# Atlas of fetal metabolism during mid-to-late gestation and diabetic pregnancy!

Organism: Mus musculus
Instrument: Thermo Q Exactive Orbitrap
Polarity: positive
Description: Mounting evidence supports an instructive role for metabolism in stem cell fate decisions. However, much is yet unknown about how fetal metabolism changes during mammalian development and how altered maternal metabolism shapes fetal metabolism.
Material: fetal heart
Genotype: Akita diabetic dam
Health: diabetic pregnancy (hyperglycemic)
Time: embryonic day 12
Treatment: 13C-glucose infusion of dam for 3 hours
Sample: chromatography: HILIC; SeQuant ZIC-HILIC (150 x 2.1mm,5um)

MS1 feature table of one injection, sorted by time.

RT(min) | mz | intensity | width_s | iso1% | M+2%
0.30 | 344.228 | 4.3e3 | 27 | - | -
0.46 | 258.206 | 4.1e3 | 38 | - | -
0.46 | 143.070 | 3.6e3 | 14 | - | -
0.52 | 315.150 | 5.0e3 | 54 | - | -
0.52 | 164.092 | 4.1e3 | 27 | - | -
0.57 | 212.072 | 9.2e3 | 44 | - | -
0.57 | 312.144 | 5.1e3 | 51 | - | -
0.57 | 166.065 | 4.0e3 | 44 | - | -
0.64 | 212.176 | 4.1e4 | 14 | - | -
0.64 | 212.011 | 3.4e4 | 31 | - | -
0.64 | 234.171 | 5.6e3 | 38 | - | -
0.64 | 182.010 | 4.1e3 | 38 | - | -
0.69 | 212.054 | 1.8e4 | 27 | - | -
0.69 | 292.036 | 4.4e3 | 31 | - | -
0.69 | 174.149 | 4.3e3 | 54 | - | -
0.74 | 171.121 | 7.0e3 | 41 | - | -
0.74 | 91.055 | 5.1e3 | 31 | - | -
0.74 | 202.922 | 4.8e3 | 17 | - | -
0.74 | 424.363 | 4.4e3 | 24 | - | -
0.74 | 115.095 | 3.8e3 | 24 | - | -
0.74 | 135.117 | 3.8e3 | 37 | - | -
0.81 | 181.122 | 5.0e3 | 34 | - | -
0.81 | 204.087 | 3.9e3 | 48 | - | -
0.86 | 212.179 | 3.1e4 | 41 | - | -
0.86 | 255.069 | 4.3e3 | 27 | - | -
0.92 | 190.098 | 5.2e3 | 24 | - | -
0.92 | 226.098 | 4.8e3 | 27 | - | -
0.92 | 309.181 | 4.3e3 | 20 | - | -
0.92 | 230.248 | 4.3e3 | 24 | - | -
0.92 | 174.076 | 4.1e3 | 27 | - | -
0.97 | 478.029 | 4.9e3 | 37 | - | -
0.97 | 188.092 | 4.7e3 | 44 | - | -
1.03 | 212.014 | 4.3e4 | 31 | - | -
1.03 | 171.053 | 6.5e3 | 44 | - | -
1.03 | 262.124 | 6.2e3 | 17 | - | -
1.03 | 104.043 | 4.9e3 | 34 | - | -
1.03 | 399.213 | 4.3e3 | 20 | - | -
1.03 | 211.067 | 4.3e3 | 14 | - | -
1.03 | 137.025 | 4.3e3 | 44 | - | -
1.03 | 242.175 | 4.3e3 | 20 | - | -
1.03 | 299.160 | 4.2e3 | 20 | - | -
1.03 | 143.070 | 3.8e3 | 20 | - | -
1.09 | 234.068 | 4.9e3 | 17 | - | -
1.09 | 190.958 | 4.0e3 | 20 | - | -
1.14 | 316.162 | 9.9e3 | 65 | - | -
1.14 | 461.140 | 6.6e3 | 65 | - | -
1.14 | 383.204 | 6.5e3 | 61 | - | -
1.14 | 366.211 | 5.0e3 | 54 | - | -
1.14 | 404.182 | 4.9e3 | 44 | - | -
1.14 | 239.129 | 4.7e3 | 44 | - | -
1.14 | 147.081 | 4.0e3 | 24 | - | -
1.14 | 240.136 | 3.9e3 | 34 | - | -
1.20 | 472.209 | 4.5e3 | 48 | - | -
1.26 | 212.106 | 4.7e4 | 68 | - | -
1.26 | 212.125 | 2.4e4 | 24 | - | -
1.46 | 85.507 | 3.1e5 | 11 | - | -
1.46 | 876.561 | 3.0e5 | 11 | - | -
1.46 | 670.329 | 2.9e5 | 11 | - | -
1.55 | 856.585 | 3.1e5 | 17 | - | -
1.55 | 484.385 | 3.0e5 | 14 | - | -
1.55 | 498.365 | 3.0e5 | 16 | - | -
1.55 | 84.509 | 2.6e5 | 11 | - | -
1.59 | 794.607 | 2.6e5 | 17 | - | -
1.64 | 133.101 | 3.1e5 | 24 | - | -
1.68 | 273.290 | 3.1e5 | 16 | - | -
1.68 | 290.212 | 3.0e5 | 14 | - | -
1.68 | 243.196 | 2.5e5 | 22 | - | -
1.73 | 125.096 | 3.2e5 | 25 | - | -
1.73 | 385.165 | 2.9e5 | 22 | - | -
1.77 | 213.149 | 3.1e5 | 22 | - | -
1.77 | 111.081 | 2.8e5 | 25 | - | -
1.77 | 239.128 | 2.3e5 | 14 | - | -
1.82 | 225.112 | 2.8e5 | 20 | - | -
1.82 | 435.166 | 2.7e5 | 14 | - | -
1.86 | 185.118 | 2.8e5 | 26 | - | -
1.86 | 169.123 | 2.6e5 | 19 | - | -
1.86 | 313.321 | 2.5e5 | 41 | - | -
1.91 | 173.117 | 3.1e5 | 23 | - | -
1.91 | 179.064 | 2.7e5 | 17 | - | -
1.91 | 197.117 | 2.5e5 | 11 | - | -
1.91 | 263.685 | 2.5e5 | 17 | - | -
1.96 | 200.128 | 3.2e5 | 12 | - | -
1.96 | 121.101 | 2.7e5 | 17 | - | -
1.96 | 230.140 | 2.6e5 | 35 | - | -
1.96 | 167.107 | 2.1e5 | 20 | - | -
1.96 | 318.191 | 2.0e5 | 14 | - | -
1.96 | 140.107 | 1.9e5 | 12 | - | -
2.00 | 194.118 | 1.8e5 | 27 | - | -
2.05 | 377.346 | 2.6e5 | 30 | - | -
2.05 | 640.588 | 1.7e5 | 27 | - | -
2.10 | 342.311 | 1.9e5 | 46 | - | -
2.10 | 441.152 | 1.7e5 | 27 | - | -
2.10 | 304.212 | 1.6e5 | 43 | - | -
2.15 | 162.113 | 2.9e5 | 27 | - | -
2.15 | 282.402 | 2.7e5 | 12 | - | -
2.15 | 385.343 | 2.6e5 | 46 | - | -
2.15 | 217.155 | 2.1e5 | 27 | - | -
2.15 | 144.102 | 1.6e5 | 30 | - | -
2.15 | 460.282 | 1.5e5 | 15 | - | -
2.20 | 156.102 | 2.7e5 | 34 | - | -
